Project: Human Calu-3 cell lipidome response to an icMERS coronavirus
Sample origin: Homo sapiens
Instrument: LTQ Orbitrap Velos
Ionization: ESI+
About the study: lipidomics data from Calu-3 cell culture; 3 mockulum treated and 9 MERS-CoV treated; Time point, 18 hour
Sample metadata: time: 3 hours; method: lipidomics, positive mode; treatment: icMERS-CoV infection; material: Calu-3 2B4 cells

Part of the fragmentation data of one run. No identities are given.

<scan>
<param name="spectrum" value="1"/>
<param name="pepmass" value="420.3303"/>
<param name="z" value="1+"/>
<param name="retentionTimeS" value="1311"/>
<m_z>403.2495 266.2656 171.0776</m_z>
<int>100 57 55</int>
</scan>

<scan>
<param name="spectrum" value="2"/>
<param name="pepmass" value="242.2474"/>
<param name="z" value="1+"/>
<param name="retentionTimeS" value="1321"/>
<m_z>224.2267 225.2448 182.1228 198.0473 206.2117 144.0985 171.1078 196.0591 150.0308 201.0889</m_z>
<int>100 87 47 25 14 11 10 10 10 9</int>
</scan>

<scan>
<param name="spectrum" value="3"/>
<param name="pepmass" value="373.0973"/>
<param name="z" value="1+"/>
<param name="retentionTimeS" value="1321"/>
<m_z>357.0678 287.0070 268.9961 283.2630 285.0095 286.0097 266.9990 284.2674 267.9996 283.0493</m_z>
<int>100 82 55 42 20 13 13 10 9 9</int>
</scan>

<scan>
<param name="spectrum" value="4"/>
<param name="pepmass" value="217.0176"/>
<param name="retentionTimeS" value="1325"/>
<m_z>157.0808 147.1474 173.1001 199.1063 176.0660 132.9976 155.0154 161.2058 118.9748 175.0815</m_z>
<int>100 88 86 83 56 55 54 49 33 29</int>
</scan>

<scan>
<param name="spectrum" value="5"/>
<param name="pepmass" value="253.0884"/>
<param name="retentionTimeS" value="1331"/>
<m_z>235.1685 211.0133 195.0144 193.0689 59.0820 196.2211 217.2003 151.1191 234.2115 207.1903</m_z>
<int>100 55 38 36 21 16 14 12 12 12</int>
</scan>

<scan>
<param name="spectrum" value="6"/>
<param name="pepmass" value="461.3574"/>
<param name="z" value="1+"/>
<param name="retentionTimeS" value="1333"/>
<m_z>461.3617 419.2515 406.1266 397.8735 140.1398 446.7975 135.9873 199.1733 404.3584 313.3142</m_z>
<int>100 90 15 12 12 12 12 11 11 10</int>
</scan>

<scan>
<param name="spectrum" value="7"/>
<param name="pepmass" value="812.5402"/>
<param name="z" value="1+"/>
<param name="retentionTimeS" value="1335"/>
<m_z>627.5684 207.8971 605.5559 725.6548 714.5718</m_z>
<int>100 15 13 13 8</int>
</scan>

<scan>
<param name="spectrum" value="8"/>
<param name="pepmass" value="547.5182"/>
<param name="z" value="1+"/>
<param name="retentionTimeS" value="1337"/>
<m_z>280.2521 268.2607 263.2274 245.2015</m_z>
<int>100 39 14 7</int>
</scan>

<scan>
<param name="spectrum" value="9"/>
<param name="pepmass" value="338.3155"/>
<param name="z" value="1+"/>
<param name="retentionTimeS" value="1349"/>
<m_z>320.2900 321.2236 226.0545 186.2403 172.0519 212.1412 278.1006 240.0441 254.1755 264.3004</m_z>
<int>100 80 27 23 19 16 15 14 14 13</int>
</scan>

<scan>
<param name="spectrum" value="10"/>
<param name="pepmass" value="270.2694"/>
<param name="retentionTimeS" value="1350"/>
<m_z>253.2356 235.2083 252.2542 234.2458 233.2468</m_z>
<int>100 46 16 8 6</int>
</scan>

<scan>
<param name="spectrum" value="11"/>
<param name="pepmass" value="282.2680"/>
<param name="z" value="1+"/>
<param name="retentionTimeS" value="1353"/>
<m_z>265.2479 264.2510 247.2421 246.2278</m_z>
<int>100 84 48 35</int>
</scan>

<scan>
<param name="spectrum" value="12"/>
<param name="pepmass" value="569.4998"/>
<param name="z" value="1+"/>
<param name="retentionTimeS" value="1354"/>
<m_z>551.4269 483.2713 552.4781 465.2917 553.4824 511.3488 509.4407 302.2979 525.3010 283.2362</m_z>
<int>100 91 84 59 44 33 29 22 22 18</int>
</scan>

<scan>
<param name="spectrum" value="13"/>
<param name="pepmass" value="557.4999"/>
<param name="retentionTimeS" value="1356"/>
<m_z>539.4004 540.4009 499.4022 497.3583 515.6630 549.1568 455.4041 290.1955 498.5816 483.4992</m_z>
<int>100 85 62 28 22 21 19 18 18 17</int>
</scan>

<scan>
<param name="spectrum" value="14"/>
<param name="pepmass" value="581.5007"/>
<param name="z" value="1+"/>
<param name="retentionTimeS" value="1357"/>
<m_z>563.3687 564.4057 521.3296 546.5404 523.5491 522.5645 537.5139 497.1307 449.3493 545.3353</m_z>
<int>100 77 51 38 35 30 25 23 21 20</int>
</scan>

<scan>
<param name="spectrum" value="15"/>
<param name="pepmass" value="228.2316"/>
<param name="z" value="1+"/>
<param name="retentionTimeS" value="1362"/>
<m_z>210.1515 211.0857 128.0139 88.0421 193.0205 192.1028 186.1325 170.0602 102.0685 116.0143</m_z>
<int>100 48 46 32 30 29 27 22 21 21</int>
</scan>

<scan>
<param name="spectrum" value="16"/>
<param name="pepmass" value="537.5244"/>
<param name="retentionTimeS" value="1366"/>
<m_z>478.8653 419.8518 322.9150 304.9044 435.8471 184.0735 360.8381 453.8559 281.0515 282.0510</m_z>
<int>100 49 17 16 14 13 11 8 8 8</int>
</scan>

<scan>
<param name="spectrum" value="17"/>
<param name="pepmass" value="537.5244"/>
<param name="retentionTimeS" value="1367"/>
<m_z>519.4983 520.2696 521.1659 504.1756 478.9304 478.0003 477.2805 281.0184 269.2741 270.2458</m_z>
<int>100 65 41 35 27 23 23 18 13 13</int>
</scan>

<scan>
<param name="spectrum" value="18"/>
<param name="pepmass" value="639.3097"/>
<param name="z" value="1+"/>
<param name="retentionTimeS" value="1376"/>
<m_z>583.2490 527.1863 582.2463 526.1844 394.0903 639.3120 395.0919 393.0865 337.0244 338.0276</m_z>
<int>100 39 23 18 12 10 9 7 5 5</int>
</scan>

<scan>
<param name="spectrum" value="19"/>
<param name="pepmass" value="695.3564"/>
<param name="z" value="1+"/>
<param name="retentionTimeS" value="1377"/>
<m_z>610.4817 686.9387 637.5858 677.5751 658.7952 657.3055 184.0936 676.6905 393.4690 678.7285</m_z>
<int>100 76 76 57 44 35 25 23 20 19</int>
</scan>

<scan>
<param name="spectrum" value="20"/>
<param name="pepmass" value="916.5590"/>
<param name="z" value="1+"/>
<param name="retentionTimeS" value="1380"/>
<m_z>581.2431 637.3057 525.1799 393.0867</m_z>
<int>100 30 22 7</int>
</scan>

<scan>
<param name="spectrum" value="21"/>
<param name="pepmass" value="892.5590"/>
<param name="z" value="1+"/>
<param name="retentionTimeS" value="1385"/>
<m_z>581.2431 637.3057 525.1798 256.2636 393.0868</m_z>
<int>100 32 23 13 7</int>
</scan>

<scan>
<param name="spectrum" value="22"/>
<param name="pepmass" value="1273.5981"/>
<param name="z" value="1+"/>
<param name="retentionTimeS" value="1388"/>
<m_z>581.2421 525.1794 637.3036 393.0856 469.0787 128.1538 490.3921 452.7398 793.3809 248.7270</m_z>
<int>100 22 22 8 7 5 5 5 4 4</int>
</scan>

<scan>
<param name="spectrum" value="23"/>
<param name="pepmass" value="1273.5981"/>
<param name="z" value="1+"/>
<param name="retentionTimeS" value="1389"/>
<m_z>637.3685 581.3343 525.2426</m_z>
<int>100 39 15</int>
</scan>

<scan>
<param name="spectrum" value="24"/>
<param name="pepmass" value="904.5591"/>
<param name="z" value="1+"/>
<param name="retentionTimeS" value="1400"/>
<m_z>581.2430 637.3055 525.1801 393.0870</m_z>
<int>100 31 23 6</int>
</scan>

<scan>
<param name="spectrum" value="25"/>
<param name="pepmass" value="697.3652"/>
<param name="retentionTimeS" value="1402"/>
<m_z>581.2424 637.3051 659.2867 525.1765 577.5167 599.4984</m_z>
<int>100 74 19 10 4 4</int>
</scan>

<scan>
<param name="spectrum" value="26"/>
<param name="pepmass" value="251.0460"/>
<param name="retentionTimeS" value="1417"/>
<m_z>233.1329 191.0214 123.1273 135.1315 175.0809 137.1175 193.1484 149.1140 163.1486 97.0820</m_z>
<int>100 13 11 9 8 8 7 6 5 5</int>
</scan>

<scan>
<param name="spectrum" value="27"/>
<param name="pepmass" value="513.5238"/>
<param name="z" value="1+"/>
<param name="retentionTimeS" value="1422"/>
<m_z>257.2670 256.2635 258.2702</m_z>
<int>100 59 49</int>
</scan>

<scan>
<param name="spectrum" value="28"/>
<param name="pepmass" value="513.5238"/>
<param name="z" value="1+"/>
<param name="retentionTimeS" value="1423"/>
<m_z>257.2451 258.2451 256.2733</m_z>
<int>100 54 54</int>
</scan>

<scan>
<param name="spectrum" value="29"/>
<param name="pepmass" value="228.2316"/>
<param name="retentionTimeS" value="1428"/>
<m_z>210.1788 211.1708 193.1621 88.0995 185.9707 170.2226 102.1291 168.1430 169.1955 175.2092</m_z>
<int>100 54 33 25 23 21 17 16 13 8</int>
</scan>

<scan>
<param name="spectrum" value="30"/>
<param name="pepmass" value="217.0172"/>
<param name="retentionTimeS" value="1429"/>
<m_z>157.0269 199.1027 173.0588 175.9355 155.0740 174.9664 147.1573 114.9613 132.9975 198.2403</m_z>
<int>100 86 79 48 39 31 11 9 9 6</int>
</scan>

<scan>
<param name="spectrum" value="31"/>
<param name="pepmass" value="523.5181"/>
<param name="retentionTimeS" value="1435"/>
<m_z>184.0734 104.1069 506.3606</m_z>
<int>100 39 20</int>
</scan>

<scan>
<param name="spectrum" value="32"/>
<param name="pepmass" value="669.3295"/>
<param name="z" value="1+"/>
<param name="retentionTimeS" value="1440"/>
<m_z>369.1827 613.2683 557.2058 313.1200 669.3311 181.0261 283.1096 245.0939 501.1443</m_z>
<int>100 81 54 32 28 23 13 7 5</int>
</scan>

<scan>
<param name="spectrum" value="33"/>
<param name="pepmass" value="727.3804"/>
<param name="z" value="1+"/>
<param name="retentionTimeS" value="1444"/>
<m_z>669.4067 709.5942 629.6365 668.5320 691.9314 667.4534 710.4692 651.5190 569.2951 642.3422</m_z>
<int>100 38 12 11 10 10 10 7 7 6</int>
</scan>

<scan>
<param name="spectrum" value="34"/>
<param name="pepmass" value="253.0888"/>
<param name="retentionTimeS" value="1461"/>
<m_z>235.2148 211.0247 195.0891 192.9683 196.1314 236.2594 217.1619 209.0995 178.1354 207.1946</m_z>
<int>100 51 47 35 20 16 14 8 7 7</int>
</scan>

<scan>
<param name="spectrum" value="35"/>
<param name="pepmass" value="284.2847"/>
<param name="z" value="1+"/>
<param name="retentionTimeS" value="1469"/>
<m_z>266.2880 248.2637 267.2910 249.2508 247.2849</m_z>
<int>100 59 44 22 5</int>
</scan>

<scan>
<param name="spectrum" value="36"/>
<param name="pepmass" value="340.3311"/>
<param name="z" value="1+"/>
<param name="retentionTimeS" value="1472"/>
<m_z>322.3404 267.2496 298.3410 323.3159 284.2004 185.9925 291.3218 253.1161 270.1664 256.1653</m_z>
<int>100 48 42 40 31 30 27 26 24 22</int>
</scan>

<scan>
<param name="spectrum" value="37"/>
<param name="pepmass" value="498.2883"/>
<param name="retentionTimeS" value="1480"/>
<m_z>216.9441 480.3325 481.4488 438.2092 304.3537 440.2203</m_z>
<int>100 19 7 7 7 4</int>
</scan>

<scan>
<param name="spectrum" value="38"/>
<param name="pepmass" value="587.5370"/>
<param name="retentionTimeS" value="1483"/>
<m_z>569.3810 570.4290 306.2142 370.1868 446.3054 305.1947 552.2333 447.3746 489.4228 529.4023</m_z>
<int>100 42 23 23 19 15 15 14 14 14</int>
</scan>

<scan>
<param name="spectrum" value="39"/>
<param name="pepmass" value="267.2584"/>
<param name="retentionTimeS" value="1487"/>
<m_z>248.2260 249.2114 95.0344 150.0793 111.0532 97.0746 152.0615 81.0457 109.0300 164.1167</m_z>
<int>100 12 7 6 6 6 6 6 6 5</int>
</scan>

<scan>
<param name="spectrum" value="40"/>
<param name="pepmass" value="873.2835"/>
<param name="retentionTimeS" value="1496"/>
<m_z>688.7670 687.8100 855.7365 854.9960</m_z>
<int>100 13 9 8</int>
</scan>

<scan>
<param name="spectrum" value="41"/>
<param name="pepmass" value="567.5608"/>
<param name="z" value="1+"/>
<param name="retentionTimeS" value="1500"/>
<m_z>284.2954 283.3057 285.3068 567.5644 286.3313 549.4973 282.2527 507.4098 426.1587 495.4680</m_z>
<int>100 71 70 30 21 18 13 11 6 5</int>
</scan>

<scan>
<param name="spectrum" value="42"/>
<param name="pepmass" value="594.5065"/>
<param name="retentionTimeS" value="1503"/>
<m_z>313.2361 346.2082 344.1927 282.2793 263.2370 280.2637 245.2265 362.2033 264.1806 265.2531</m_z>
<int>100 93 43 32 22 16 11 9 8 7</int>
</scan>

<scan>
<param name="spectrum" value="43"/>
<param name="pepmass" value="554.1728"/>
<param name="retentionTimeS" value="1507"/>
<m_z>537.4532 536.3961 369.3391 535.4302 371.1384 519.1591 449.3100</m_z>
<int>100 51 11 8 7 6 4</int>
</scan>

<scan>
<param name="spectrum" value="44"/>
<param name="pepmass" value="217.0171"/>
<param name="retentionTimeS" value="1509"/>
<m_z>199.0731 157.0643 155.0154 173.0627 175.9795 161.1622 189.1546 159.1949 175.0578 200.1180</m_z>
<int>100 82 59 54 20 16 14 12 12 11</int>
</scan>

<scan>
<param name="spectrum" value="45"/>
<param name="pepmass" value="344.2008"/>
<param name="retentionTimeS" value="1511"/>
<m_z>327.3192 326.2776 280.2151 218.1581 283.2934 245.1683 298.3175 302.1180 284.2615 255.2144</m_z>
<int>100 68 38 37 28 19 17 17 15 15</int>
</scan>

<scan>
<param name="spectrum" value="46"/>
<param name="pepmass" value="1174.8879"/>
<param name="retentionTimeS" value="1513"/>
<m_z>896.5462 1157.0475 1164.7393 1093.7134 1039.5732 753.8999 1089.7578 1141.1288 868.6581 783.2734</m_z>
<int>100 83 66 62 37 37 35 33 33 32</int>
</scan>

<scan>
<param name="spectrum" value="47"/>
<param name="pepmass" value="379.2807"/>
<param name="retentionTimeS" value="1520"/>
<m_z>361.3495 319.1966 320.2528 229.0295 325.3985 370.6877 291.3213 323.2725 337.3161 123.1288</m_z>
<int>100 29 18 14 12 9 9 8 8 7</int>
</scan>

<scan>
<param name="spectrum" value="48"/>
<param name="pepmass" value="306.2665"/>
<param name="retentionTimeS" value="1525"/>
<m_z>289.2359 288.1588 271.2575 165.0503 135.0836 83.0105 175.2107 191.2292 151.1109 176.1469</m_z>
<int>100 69 37 12 12 9 8 7 7 7</int>
</scan>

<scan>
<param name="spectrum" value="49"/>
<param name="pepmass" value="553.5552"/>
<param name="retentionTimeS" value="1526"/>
<m_z>283.3000 271.3003 284.3036 282.3113 270.2784 272.3061 535.4276 536.5901</m_z>
<int>100 56 53 49 35 27 8 5</int>
</scan>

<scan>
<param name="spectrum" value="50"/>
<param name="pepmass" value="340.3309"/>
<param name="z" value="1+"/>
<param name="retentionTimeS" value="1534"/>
<m_z>322.3421 185.9950 266.3107 325.0535 323.3154 200.0233 280.3190 172.0263 284.2153 214.1463</m_z>
<int>100 29 24 22 22 17 15 14 10 10</int>
</scan>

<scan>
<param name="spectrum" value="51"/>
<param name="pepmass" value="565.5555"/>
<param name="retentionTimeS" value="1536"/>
<m_z>283.2392 284.2343 282.2806</m_z>
<int>100 57 52</int>
</scan>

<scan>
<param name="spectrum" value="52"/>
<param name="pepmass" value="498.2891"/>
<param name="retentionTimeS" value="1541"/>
<m_z>216.9397 480.5011 326.3559 304.3217 481.4944 489.5482 479.7491</m_z>
<int>100 29 12 8 6 5 4</int>
</scan>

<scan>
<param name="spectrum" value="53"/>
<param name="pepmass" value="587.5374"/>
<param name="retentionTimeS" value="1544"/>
<m_z>531.2870 532.4356 569.3664 570.4407 530.3774 529.3772 544.4232 578.7899 309.2505 527.5065</m_z>
<int>100 31 22 21 13 7 7 7 6 6</int>
</scan>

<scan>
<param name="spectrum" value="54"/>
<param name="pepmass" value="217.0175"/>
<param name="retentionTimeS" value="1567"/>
<m_z>157.0342 175.9108 155.0124 173.0593 199.1016 147.1830 158.0096 110.9812 128.9486 101.0245</m_z>
<int>100 73 73 68 60 18 15 15 10 8</int>
</scan>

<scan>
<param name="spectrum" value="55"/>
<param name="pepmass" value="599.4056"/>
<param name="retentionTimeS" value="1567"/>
<m_z>220.1779 219.1745 221.1810</m_z>
<int>100 98 42</int>
</scan>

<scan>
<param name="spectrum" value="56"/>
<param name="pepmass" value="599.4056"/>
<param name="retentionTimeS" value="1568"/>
<m_z>220.1642 219.1373 221.1232 582.2272 526.3466 580.8265 525.4231</m_z>
<int>100 97 45 39 8 5 4</int>
</scan>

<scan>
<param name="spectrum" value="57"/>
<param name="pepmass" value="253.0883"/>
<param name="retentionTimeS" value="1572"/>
<m_z>235.1672 195.0398 211.0222 193.0565 59.0197 217.2295 236.2782 138.1611 207.1950 183.1071</m_z>
<int>100 69 59 40 26 16 15 11 10 5</int>
</scan>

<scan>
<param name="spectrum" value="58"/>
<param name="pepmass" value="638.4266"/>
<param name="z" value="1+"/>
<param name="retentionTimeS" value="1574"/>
<m_z>582.2460 184.0735 526.1837 581.2426 393.0864 525.1790 394.0908</m_z>
<int>100 81 31 13 10 10 8</int>
</scan>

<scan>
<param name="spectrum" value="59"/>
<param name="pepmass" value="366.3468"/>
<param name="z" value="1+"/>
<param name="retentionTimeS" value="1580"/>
<m_z>348.3062 349.2725 324.3349 309.1307 308.2931 226.1885 254.2160 306.2457 338.3790 307.2063</m_z>
<int>100 59 32 21 20 17 17 16 15 15</int>
</scan>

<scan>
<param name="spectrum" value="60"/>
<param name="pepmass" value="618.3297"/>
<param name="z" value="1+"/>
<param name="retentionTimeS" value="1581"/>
<m_z>600.4968 601.4644 558.2578 336.1660 599.7067 533.4130 560.3143 583.4186 556.1646 576.9417</m_z>
<int>100 44 36 35 32 29 29 20 20 19</int>
</scan>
